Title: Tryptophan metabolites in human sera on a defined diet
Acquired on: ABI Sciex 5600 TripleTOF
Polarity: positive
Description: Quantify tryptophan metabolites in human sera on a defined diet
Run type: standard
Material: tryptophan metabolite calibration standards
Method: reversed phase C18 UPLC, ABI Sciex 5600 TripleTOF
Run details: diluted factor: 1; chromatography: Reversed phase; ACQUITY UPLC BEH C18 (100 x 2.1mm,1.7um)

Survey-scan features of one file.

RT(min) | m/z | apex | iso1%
11.19 | 138.068 | 7.0e1 | -
11.19 | 193.180 | 6.7e1 | -
11.19 | 172.114 | 5.4e1 | -
11.19 | 131.999 | 5.2e1 | -
11.23 | 125.974 | 1.0e2 | -
11.27 | 183.093 | 1.1e2 | -
11.31 | 371.152 | 1.2e2 | -
11.31 | 197.110 | 1.0e2 | -
11.31 | 331.252 | 9.0e1 | -
11.31 | 253.939 | 9.0e1 | -
11.31 | 257.171 | 8.8e1 | -
11.31 | 251.158 | 8.7e1 | -
11.31 | 206.114 | 7.3e1 | -
11.31 | 86.947 | 7.1e1 | -
11.31 | 201.908 | 7.1e1 | -
11.31 | 156.905 | 5.4e1 | -
11.35 | 87.051 | 8.5e1 | -
11.39 | 236.966 | 2.1e2 | -
11.39 | 181.107 | 9.9e1 | -
11.39 | 74.943 | 7.6e1 | -
11.39 | 170.116 | 4.6e1 | -
11.42 | 142.981 | 2.2e2 | -
11.42 | 125.977 | 2.1e2 | -
11.42 | 182.982 | 2.0e2 | -
11.42 | 336.172 | 1.8e2 | -
11.42 | 327.118 | 1.8e2 | -
11.42 | 392.339 | 1.8e2 | -
11.42 | 353.363 | 1.8e2 | -
11.42 | 115.952 | 1.7e2 | -
11.42 | 107.095 | 1.7e2 | -
11.42 | 153.107 | 1.7e2 | -
11.42 | 300.180 | 1.7e2 | -
11.42 | 229.245 | 1.6e2 | -
11.42 | 91.062 | 1.6e2 | -
11.42 | 144.997 | 1.6e2 | -
11.42 | 178.143 | 1.6e2 | -
11.42 | 141.997 | 1.6e2 | -
11.42 | 149.108 | 1.5e2 | -
11.42 | 176.991 | 1.5e2 | -
11.42 | 135.094 | 1.5e2 | -
